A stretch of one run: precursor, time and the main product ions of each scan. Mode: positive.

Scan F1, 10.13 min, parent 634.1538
mass  Int.
223.0645  0.40
224.0657  0.46
225.0565  0.92
227.0422  0.43
285.0056  0.36
286.0104  0.50
287.0096  0.55
299.0594  0.55
300.0769  0.46
301.0605  0.79
302.0595  0.41
355.0690  0.40
356.0873  0.70
357.0685  1.00
358.0886  0.67
359.0558  0.60
361.0244  0.44
362.0258  0.45

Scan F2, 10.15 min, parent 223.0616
mass  Int.
109.1078  0.42
137.1118  0.29
138.1105  0.30
162.1210  0.27
169.0322  0.28
180.0936  0.51
180.1159  0.71
186.0923  0.29
191.0059  0.32
207.0361  1.00
207.0749  0.27
208.9868  0.31
209.0137  0.34

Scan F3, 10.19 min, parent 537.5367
mass  Int.
281.3056  0.12
282.2795  1.00
283.2885  0.21
283.3333  0.03
284.2851  0.05
299.2619  0.07
299.3100  0.09
300.3186  0.04

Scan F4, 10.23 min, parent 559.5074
mass  Int.
132.9837  0.05
197.1193  0.05
199.1066  0.08
223.0645  0.05
256.2655  0.05
257.0651  0.06
286.9985  0.06
557.3868  0.09
559.5046  1.00

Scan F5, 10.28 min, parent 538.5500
mass  Int.
281.2983  0.17
282.2858  1.00
282.3504  0.07
283.2825  0.16
284.2936  0.05
299.3102  0.15
300.3291  0.03

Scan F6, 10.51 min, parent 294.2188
mass  Int.
109.0977  0.10
125.0693  0.23
137.0714  0.13
162.0880  0.07
178.1239  0.07
191.0851  0.08
192.0882  0.06
193.1332  0.17
199.1524  0.06
221.1618  0.40
222.1634  0.09
233.1042  0.09
239.1373  0.10
247.1454  0.25
248.1392  0.10
249.1591  1.00
250.1641  0.16
294.2180  0.50

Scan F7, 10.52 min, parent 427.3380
mass  Int.
103.0751  0.08
121.0666  0.08
137.1026  0.06
151.1530  0.06
155.0142  0.06
157.1318  0.06
177.1072  0.07
205.1348  0.06
208.0774  0.06
210.0618  0.06
222.1128  0.06
239.0830  0.06
255.2413  0.06
337.2120  0.06
407.2990  0.06
425.2067  0.07
425.2725  0.10
427.3405  1.00

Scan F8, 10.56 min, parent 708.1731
mass  Int.
223.0638  0.11
224.0679  0.07
225.0604  0.14
285.0094  0.09
286.0102  0.10
287.0072  0.11
299.0654  0.13
301.0617  0.17
355.0738  0.14
356.0680  0.18
357.0677  0.41
358.0727  0.16
359.0311  0.09
359.0687  0.08
360.0295  0.09
361.0277  0.21
362.0268  0.10
708.1730  1.00

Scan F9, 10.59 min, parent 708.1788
mass  Int.
167.0576  0.31
223.0690  0.44
224.0711  0.35
225.0585  0.35
285.0163  0.34
287.0154  0.26
299.0685  0.49
300.0734  0.44
301.0667  0.51
355.0805  0.53
356.0810  0.65
357.0789  1.00
358.0806  0.55
359.0384  0.35
359.0749  0.28
360.0430  0.29
361.0352  0.59
362.0331  0.29

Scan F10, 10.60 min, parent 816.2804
mass  Int.
132.1066  1.00
133.0842  0.13
167.0532  0.07
223.0566  0.16
223.0869  0.11
225.0447  0.07
299.0850  0.15
299.1194  0.10
342.0269  0.06
355.0321  0.07
355.1009  0.19
356.1392  0.06
358.9745  0.08
359.0065  0.10
359.0696  0.08
432.1287  0.07
446.1784  0.09
813.7406  0.07

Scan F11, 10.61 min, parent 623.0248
mass  Int.
289.9444  0.12
331.9754  0.19
351.9885  0.12
393.9887  0.23
413.9518  0.12
413.9937  0.18
415.9595  0.17
455.9708  0.22
456.0081  0.25
475.9733  0.19
476.0184  0.32
477.9702  0.32
478.0218  0.46
539.9958  0.92
540.0358  1.00
540.9871  0.12
541.0436  0.14
558.0413  0.37

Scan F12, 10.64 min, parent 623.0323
mass  Int.
289.9438  0.05
291.9415  0.05
331.9542  0.10
351.9576  0.07
373.9634  0.05
393.9742  0.25
395.9660  0.05
413.9761  0.13
415.9707  0.17
455.9873  0.18
457.9855  0.06
475.9915  0.23
477.9899  0.40
478.9849  0.05
540.0068  1.00
541.0060  0.12
558.0170  0.30
623.0311  0.82

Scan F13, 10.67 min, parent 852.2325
mass  Int.
167.0551  0.18
223.0566  1.00
225.0579  0.21
285.0445  0.15
299.0640  0.67
300.0464  0.16
301.0635  0.28
355.0721  0.89
356.0538  0.18
356.0831  0.27
359.0144  0.30
359.0577  0.21
360.0368  0.17
371.1067  0.20
373.0801  0.21
429.0797  0.28
429.1065  0.22
430.0704  0.21

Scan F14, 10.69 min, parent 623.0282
mass  Int.
269.9352  0.06
289.9456  0.10
329.9610  0.07
331.9523  0.13
333.9559  0.07
351.9590  0.10
393.9700  0.29
413.9769  0.17
415.9716  0.14
455.9915  0.24
457.9853  0.08
475.9920  0.25
477.9966  0.41
478.9951  0.06
540.0098  1.00
541.0086  0.16
558.0200  0.38
623.0341  0.99

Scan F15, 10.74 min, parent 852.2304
mass  Int.
223.0577  0.29
224.0616  0.14
225.0419  0.24
285.0055  0.12
299.0589  0.44
300.0523  0.17
355.0701  1.00
356.0667  0.45
357.0688  0.33
359.0242  0.36
371.1017  0.33
372.0945  0.18
373.0776  0.29
374.0774  0.15
375.0625  0.14
429.0852  0.35
430.0893  0.20
431.0855  0.17

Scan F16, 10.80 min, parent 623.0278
mass  Int.
287.9295  0.07
331.9505  0.14
351.9547  0.12
353.9483  0.07
373.9578  0.07
393.9539  0.30
413.9608  0.18
415.9637  0.19
455.9755  0.20
457.9603  0.09
475.9789  0.27
477.9760  0.45
478.9794  0.09
539.9908  1.00
541.0020  0.19
558.0052  0.42
559.0037  0.08
623.0237  0.93

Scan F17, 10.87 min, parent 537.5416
mass  Int.
281.2931  0.15
282.2707  1.00
283.2725  0.18
299.3013  0.10
300.2990  0.04

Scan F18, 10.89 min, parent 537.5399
mass  Int.
281.2966  0.22
282.2766  1.00
283.2811  0.19
299.3038  0.11
300.3118  0.03

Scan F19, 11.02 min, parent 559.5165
mass  Int.
126.0439  0.46
132.9930  1.00
133.9807  0.46
139.0486  0.51
161.1358  0.48
166.0836  0.47
170.0685  0.51
171.0835  0.51
256.0337  0.50
319.2310  0.46
340.1564  0.48
357.0704  0.50
472.9112  0.48
512.3521  0.49

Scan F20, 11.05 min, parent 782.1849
mass  Int.
223.0642  0.13
225.0549  0.10
285.0103  0.07
299.0645  0.18
300.0623  0.12
301.0612  0.15
302.0605  0.07
355.0694  0.20
356.0716  0.19
357.0707  0.26
358.0691  0.10
359.0305  0.11
359.0652  0.08
360.0294  0.10
361.0255  0.19
362.0260  0.08
373.0965  0.09
782.1859  1.00

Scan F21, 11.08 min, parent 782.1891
mass  Int.
223.0637  0.11
224.0642  0.06
225.0441  0.06
285.0100  0.07
287.0083  0.07
299.0619  0.16
300.0629  0.11
301.0603  0.14
355.0705  0.17
356.0723  0.16
357.0686  0.25
358.0664  0.09
359.0296  0.11
360.0333  0.07
361.0263  0.12
362.0262  0.07
373.0972  0.07
782.1895  1.00

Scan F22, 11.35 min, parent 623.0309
mass  Int.
289.9423  0.10
331.9520  0.14
351.9602  0.09
353.9550  0.07
354.9362  0.07
373.9619  0.07
393.9679  0.24
395.9631  0.09
413.9757  0.21
415.9676  0.15
455.9868  0.23
457.9858  0.07
475.9935  0.22
477.9909  0.50
540.0055  1.00
541.0081  0.09
558.0180  0.28
623.0334  0.96

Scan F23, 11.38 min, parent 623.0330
mass  Int.
274.9304  0.06
289.9409  0.09
329.9561  0.08
331.9527  0.10
351.9611  0.10
353.9500  0.06
393.9715  0.24
413.9780  0.18
415.9718  0.14
455.9856  0.17
457.9781  0.07
475.9904  0.23
477.9871  0.43
540.0059  1.00
541.0071  0.10
558.0165  0.32
559.0196  0.06
623.0317  0.85

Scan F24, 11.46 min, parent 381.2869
mass  Int.
126.0925  0.16
158.1358  0.08
180.1010  0.21
206.1163  0.16
225.1582  0.25
234.1115  0.45
263.1327  0.17
279.1738  0.11
280.1761  0.10
291.1700  0.68
292.1762  0.12
323.1054  0.08
335.1961  0.08
336.2307  0.54
337.2253  0.14
379.1782  0.07
379.2664  0.14
381.2843  1.00

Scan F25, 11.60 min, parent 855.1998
mass  Int.
223.0616  0.26
224.0724  0.13
225.0422  0.24
285.0015  0.20
286.0045  0.14
299.0625  0.29
301.0597  0.16
302.0500  0.18
355.0712  0.46
356.0710  0.28
357.0706  0.40
359.0302  0.30
359.0686  0.16
360.0266  0.27
361.0074  0.19
371.0981  0.13
431.0857  0.12
855.1873  1.00

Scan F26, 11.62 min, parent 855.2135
mass  Int.
167.0557  0.08
223.0650  0.11
285.0089  0.09
299.0604  0.22
300.0631  0.09
301.0651  0.09
355.0703  0.34
356.0702  0.23
357.0695  0.32
358.0722  0.08
359.0292  0.17
360.0323  0.11
361.0285  0.14
371.1030  0.09
373.0963  0.12
429.0887  0.08
431.0907  0.07
855.2120  1.00

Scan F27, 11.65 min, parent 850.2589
mass  Int.
167.0591  0.17
223.0686  0.29
225.0510  0.10
239.1006  0.09
285.0189  0.23
299.0701  0.56
300.0683  0.14
301.0657  0.08
303.0258  0.08
355.0779  1.00
356.0793  0.30
357.0772  0.21
359.0367  0.53
360.0394  0.15
371.1134  0.33
372.1136  0.10
373.0912  0.20
429.0999  0.21

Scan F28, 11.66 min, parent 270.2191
mass  Int.
111.0824  0.05
126.0906  0.09
138.0913  0.05
139.0740  0.10
140.1069  0.14
141.0867  0.07
167.1171  0.17
168.1030  0.27
169.0862  0.09
169.1045  0.22
179.1259  0.08
182.1161  0.06
196.1269  0.05
207.1557  0.14
224.1268  0.08
225.1641  1.00
226.1464  0.48
227.1492  0.10

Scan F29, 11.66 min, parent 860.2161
mass  Int.
195.1088  0.04
356.0808  0.04
357.0671  0.04
535.4370  0.04
856.1877  0.63
856.2915  0.29
857.2024  1.00
857.2863  0.54
858.1921  0.87
858.2817  0.35

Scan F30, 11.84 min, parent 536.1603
mass  Int.
149.0449  0.13
167.0576  0.36
168.0562  0.06
223.0597  0.06
225.0470  0.13
226.0469  0.07
239.0970  0.12
281.0519  0.16
283.0350  0.06
299.0631  1.00
300.0664  0.32
301.0721  0.17
344.9803  0.32
345.9842  0.06
359.0362  0.12
415.0234  0.09
416.0272  0.05
417.0411  0.07

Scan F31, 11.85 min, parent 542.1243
mass  Int.
164.9910  0.22
168.0609  0.42
169.0515  0.24
241.1046  0.37
256.2651  0.21
282.2816  0.22
283.0481  0.30
300.0629  0.56
301.0615  1.00
302.0675  0.31
303.0490  0.30
311.2559  0.24
347.9652  0.35
362.0188  0.46
419.0299  0.23
495.8557  0.23
499.2588  0.24
539.3933  0.23

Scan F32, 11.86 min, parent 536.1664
mass  Int.
147.0667  0.04
149.0452  0.11
167.0566  0.43
168.0583  0.07
225.0417  0.09
239.0931  0.14
281.0511  0.15
282.0507  0.04
283.0275  0.05
299.0614  1.00
300.0617  0.25
301.0578  0.13
344.9744  0.22
345.9777  0.06
346.9746  0.05
359.0304  0.10
415.0302  0.11
416.0292  0.03

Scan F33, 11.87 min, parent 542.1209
mass  Int.
147.0715  0.03
165.0966  0.03
167.0550  0.10
168.0597  0.04
169.0553  0.04
221.1231  0.02
227.0454  0.04
283.0507  0.04
284.0465  0.03
285.3092  0.02
299.0692  0.02
300.0691  0.08
301.0588  0.10
302.0580  0.03
346.9687  0.07
418.0367  0.05
439.8700  0.02
542.1267  1.00

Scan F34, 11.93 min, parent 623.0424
mass  Int.
132.9845  0.13
204.9707  0.18
287.9165  0.12
331.9526  0.13
369.9482  0.12
393.9775  0.16
413.9569  0.16
413.9826  0.20
415.9347  0.14
415.9645  0.14
455.9813  0.15
475.9914  0.20
476.0233  0.14
477.0268  0.16
477.9859  0.68
540.0074  0.83
558.0345  0.26
623.0375  1.00

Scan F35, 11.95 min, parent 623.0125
mass  Int.
351.9306  0.41
393.9178  0.47
393.9556  0.29
414.0263  0.32
455.9714  0.40
456.0054  0.37
475.9601  0.40
477.9520  0.50
477.9855  0.67
478.0659  0.40
479.0343  0.33
539.9322  0.85
539.9774  1.00
540.0393  0.66
540.0855  0.33
541.0746  0.35
557.9888  0.64
558.0421  0.40

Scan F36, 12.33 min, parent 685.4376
mass  Int.
175.0275  0.04
216.9695  0.03
239.0853  0.03
257.1053  0.04
617.0228  0.03
685.4404  1.00

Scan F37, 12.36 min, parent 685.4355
mass  Int.
283.2857  0.07
357.0788  0.05
405.1812  0.06
685.4447  1.00

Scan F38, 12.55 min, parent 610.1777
mass  Int.
167.0524  0.37
221.0815  0.12
239.0919  0.58
240.0977  0.20
281.0458  0.10
285.0114  0.50
299.0569  0.42
299.1137  0.07
300.0394  0.09
303.0113  0.27
305.0166  0.08
355.0664  1.00
356.0696  0.29
357.0585  0.23
401.9779  0.07
415.0353  0.12
418.9974  0.17
419.9816  0.11

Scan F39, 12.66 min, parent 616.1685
mass  Int.
167.0520  0.68
223.0794  0.38
239.0925  0.81
240.0909  0.51
241.0928  0.50
242.0931  0.36
286.0099  0.39
287.0069  0.64
288.0040  0.32
300.0545  0.52
301.0556  0.77
302.0566  0.40
355.0654  0.38
356.0678  0.67
357.0626  0.96
358.0636  1.00
359.0618  0.59
420.9908  0.45

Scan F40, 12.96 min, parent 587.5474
mass  Int.
176.0603  0.02
186.9341  0.01
224.1046  0.01
272.0336  0.02
323.1543  0.01
587.5488  1.00

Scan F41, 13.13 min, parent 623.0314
mass  Int.
269.9385  0.05
289.9445  0.06
331.9539  0.10
351.9594  0.08
393.9707  0.19
395.9648  0.04
413.9747  0.13
415.9696  0.11
455.9849  0.18
457.9808  0.06
475.9927  0.18
477.9897  0.36
478.9891  0.05
540.0054  1.00
541.0084  0.12
558.0168  0.29
559.0214  0.06
623.0311  0.90

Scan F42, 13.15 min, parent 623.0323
mass  Int.
289.9440  0.07
331.9530  0.12
351.9599  0.10
353.9561  0.05
393.9705  0.24
395.9687  0.05
413.9777  0.13
415.9725  0.13
455.9885  0.21
457.9822  0.07
475.9935  0.21
477.9901  0.40
478.9905  0.05
540.0062  0.98
541.0104  0.12
558.0171  0.34
559.0181  0.05
623.0327  1.00

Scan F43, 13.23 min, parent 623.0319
mass  Int.
289.9437  0.04
329.9579  0.05
331.9535  0.10
351.9595  0.07
353.9582  0.05
393.9710  0.21
413.9779  0.14
415.9733  0.14
455.9885  0.19
457.9820  0.05
475.9938  0.22
477.9883  0.35
478.9891  0.04
540.0057  0.96
541.0090  0.12
558.0169  0.31
559.0242  0.04
623.0319  1.00

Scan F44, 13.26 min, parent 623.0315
mass  Int.
289.9428  0.06
290.9272  0.04
331.9530  0.10
351.9611  0.08
353.9582  0.05
393.9711  0.21
395.9623  0.05
413.9761  0.15
415.9730  0.16
455.9870  0.19
457.9841  0.05
475.9938  0.20
477.9893  0.36
540.0062  0.95
541.0101  0.13
558.0163  0.35
559.0202  0.05
623.0318  1.00

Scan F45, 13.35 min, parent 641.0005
mass  Int.
201.1213  0.11
203.1045  0.12
250.9364  0.15
262.9348  0.10
316.1815  0.11
413.9648  0.10
429.0060  0.10
450.3004  0.11
465.3775  0.13
486.0737  0.14
529.5732  0.11
543.2012  0.13
551.3730  0.12
564.9803  0.12
602.0254  1.00
603.0294  0.13
622.0297  0.36
641.0077  0.28

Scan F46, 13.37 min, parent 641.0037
mass  Int.
245.0726  0.12
251.0948  0.11
270.9782  0.11
288.9861  0.12
304.0515  0.12
432.8404  0.12
473.7920  0.12
490.2706  0.12
525.4280  0.15
534.9280  0.11
542.4440  0.11
549.2428  0.12
602.0187  1.00
603.0167  0.15
622.0321  0.13
641.0024  0.36

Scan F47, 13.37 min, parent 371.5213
mass  Int.
138.9870  0.28
215.9162  0.28
232.9809  0.27
243.9356  0.35
245.9355  0.38
247.9335  1.00
252.9329  0.42
265.9421  0.63
270.9712  0.43
288.9833  0.24
313.9452  0.39
329.9549  0.25
333.9581  0.33
338.9563  0.27
353.9581  0.45
355.9569  0.35

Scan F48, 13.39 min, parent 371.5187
mass  Int.
125.9935  0.37
136.9896  0.35
155.0027  0.51
156.9957  0.35
209.9525  0.30
243.9386  0.64
247.9323  1.00
270.9774  0.34
271.9333  0.90
289.9409  0.31
291.9464  0.33
308.9897  0.30
309.9465  0.33
311.9523  0.31
312.9359  0.29
313.9441  0.72
331.9538  0.52
355.9624  0.34

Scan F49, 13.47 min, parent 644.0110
mass  Int.
200.1441  0.06
224.9411  0.07
230.1107  0.07
250.9400  0.08
271.9934  0.06
274.9196  0.06
296.1505  0.06
373.9604  0.08
381.1936  0.06
413.8466  0.06
440.8265  0.06
505.5747  0.06
579.9541  0.07
602.0216  0.46
603.0241  0.11
622.0297  0.15
639.9595  0.15
644.0121  1.00

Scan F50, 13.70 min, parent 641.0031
mass  Int.
139.1545  0.08
157.0452  0.09
230.1159  0.12
291.9349  0.10
336.8831  0.10
483.9447  0.09
540.0040  0.11
582.0176  0.22
602.0282  1.00
603.0417  0.24
614.8267  0.09
622.0363  0.16
640.9978  0.08

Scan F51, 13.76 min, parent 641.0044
mass  Int.
266.9565  0.05
299.0920  0.05
477.9836  0.04
491.5749  0.04
540.0049  0.08
602.0210  1.00
603.0266  0.07
622.0351  0.08
641.0052  0.12

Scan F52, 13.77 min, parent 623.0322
mass  Int.
289.9422  0.06
290.9281  0.05
331.9533  0.12
351.9586  0.09
353.9546  0.05
393.9705  0.21
413.9764  0.14
415.9722  0.14
455.9874  0.19
457.9819  0.06
475.9928  0.23
477.9888  0.38
478.9894  0.04
540.0054  1.00
541.0093  0.11
558.0167  0.32
559.0189  0.04
623.0322  0.90

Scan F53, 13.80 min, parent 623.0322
mass  Int.
287.9475  0.04
289.9431  0.06
331.9541  0.12
351.9601  0.08
353.9552  0.04
393.9714  0.23
395.9658  0.04
413.9772  0.15
415.9725  0.13
455.9873  0.20
457.9832  0.07
475.9937  0.21
477.9896  0.36
478.9890  0.04
540.0068  1.00
541.0090  0.12
558.0172  0.35
623.0319  0.97

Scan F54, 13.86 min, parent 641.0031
mass  Int.
283.1344  0.07
303.1280  0.08
318.0352  0.10
389.9687  0.07
399.1119  0.07
428.9443  0.07
434.9979  0.07
460.9933  0.08
518.0348  0.12
540.0049  0.12
582.0469  0.09
602.0198  1.00
603.0233  0.09
622.0253  0.25

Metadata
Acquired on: maXis
Sample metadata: method: C18 reversed phase, maXis Q-TOF, ESI positive; run type: blank
Project: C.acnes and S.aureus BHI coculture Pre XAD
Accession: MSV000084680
